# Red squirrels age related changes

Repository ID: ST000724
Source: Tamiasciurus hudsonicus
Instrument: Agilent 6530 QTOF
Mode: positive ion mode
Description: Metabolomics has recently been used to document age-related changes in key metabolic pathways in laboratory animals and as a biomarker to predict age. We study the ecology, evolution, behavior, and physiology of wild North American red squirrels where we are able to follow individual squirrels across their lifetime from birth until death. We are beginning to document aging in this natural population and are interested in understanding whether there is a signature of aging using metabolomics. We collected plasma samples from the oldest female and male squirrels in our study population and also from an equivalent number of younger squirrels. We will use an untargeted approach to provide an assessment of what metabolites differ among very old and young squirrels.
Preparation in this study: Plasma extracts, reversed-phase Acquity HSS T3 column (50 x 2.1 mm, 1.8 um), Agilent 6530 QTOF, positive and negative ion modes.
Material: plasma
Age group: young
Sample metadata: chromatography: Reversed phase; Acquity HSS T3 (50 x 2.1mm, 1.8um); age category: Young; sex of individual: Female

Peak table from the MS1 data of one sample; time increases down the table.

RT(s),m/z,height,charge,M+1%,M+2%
1771,909.768,2.6e3,-,-,-
1772,951.750,3.4e3,-,-,-
1772,933.757,4.9e3,-,-,-
1773,890.731,5.6e3,-,-,-
1773,142.990,4.6e3,-,-,-
1773,143.032,4.2e3,-,-,-
1773,159.000,3.1e3,-,-,-
1773,914.813,2.3e3,-,-,-
1773,857.518,2.9e3,-,-,-
1773,688.556,2.2e3,-,-,-
1774,733.551,3.2e3,-,-,-
1775,897.694,1.1e4,-,-,-
1775,667.623,8.5e3,-,-,-
1775,393.298,4.5e3,-,-,-
1775,650.643,2.2e3,1,55,-
1776,176.953,4.7e3,-,-,-
1776,929.784,6.9e3,-,-,-
1776,721.587,3.0e3,-,-,-
1776,371.357,2.6e3,-,-,-
1777,167.067,3.1e3,-,-,-
1777,694.650,3.0e3,1,61,-
1777,214.987,2.5e3,-,-,-
1777,74.097,4.3e3,-,-,-
1777,909.760,2.7e3,1,46,-
1778,159.983,4.9e3,-,-,-
1778,128.981,2.3e3,-,-,-
1779,904.764,3.6e3,-,-,-
1779,603.536,2.2e3,-,-,-
1780,930.782,4.1e3,-,-,-
1780,934.752,2.2e3,-,-,-
1781,923.750,4.4e3,-,-,-
1781,668.625,2.7e3,-,-,-
1781,898.728,2.7e3,-,-,-
1781,80.948,2.6e3,-,-,-
1781,98.962,2.8e3,-,-,-
1782,919.751,4.1e3,-,-,-
1782,135.926,2.6e3,-,-,-
1782,182.974,5.5e3,-,-,-
1782,158.012,3.0e3,-,-,-
1783,99.969,1.2e4,-,-,-
1783,892.728,2.1e3,-,-,-
1783,902.781,5.8e3,-,-,-
1783,918.741,5.5e3,-,-,-
1784,819.669,3.5e3,1,55,-
1784,371.354,2.5e3,-,-,-
1785,952.759,2.4e3,-,-,-
1785,924.006,4.1e3,-,-,-
1786,917.728,6.6e3,-,-,-
1787,930.775,3.8e3,-,-,-
1788,174.957,7.2e3,-,-,-
1788,182.974,5.5e3,-,-,-
1788,205.988,2.6e3,-,-,-
1788,128.982,2.4e3,-,-,-
1788,185.110,2.3e3,-,-,-
1788,188.979,2.3e3,-,-,-
1788,167.012,7.8e3,-,-,-
1788,155.003,3.1e3,-,-,-
1788,371.358,2.8e3,-,-,-
1789,893.757,8.3e3,-,-,-
1790,155.128,2.3e3,-,-,-
1790,717.597,2.2e3,-,-,-
1790,925.734,7.9e3,-,-,-
1790,138.972,3.1e3,-,-,-
1790,185.114,2.6e3,-,-,-
1790,147.953,2.2e3,-,-,-
1791,882.760,8.1e3,-,-,-
1791,927.748,7.7e3,-,-,-
1791,894.761,5.2e3,-,-,-
1791,97.969,2.6e3,-,-,-
1791,849.696,2.5e3,-,-,-
1791,152.947,2.1e3,-,-,-
1791,169.984,5.3e3,-,-,-
1792,897.956,3.7e3,-,-,-
1793,763.609,2.7e3,1,48,-
1793,924.765,2.4e3,-,-,-
1793,896.950,9.1e3,-,-,-
1793,928.007,7.2e3,-,-,-
1795,876.997,2.7e3,-,-,-
1795,927.009,5.4e3,-,-,-
1796,921.754,7.9e3,1,73,-
1796,185.110,2.9e3,-,-,-
1796,602.524,2.2e3,-,-,-
1797,874.763,7.4e3,-,-,-
1797,875.749,5.9e3,1,54,-
1797,953.759,4.6e3,-,-,-
1797,883.533,4.1e3,-,-,-
1797,955.777,4.0e3,-,-,-
1797,930.778,3.7e3,-,-,-
1797,683.573,2.6e3,-,-,-
1797,811.680,2.5e3,-,-,-
1797,873.697,8.7e3,-,-,-
1797,871.691,5.4e3,1,58,-
1797,608.999,3.3e3,-,-,-
1797,956.796,2.5e3,-,-,-
1799,883.000,8.3e3,-,-,-
1799,933.038,9.1e3,-,-,-
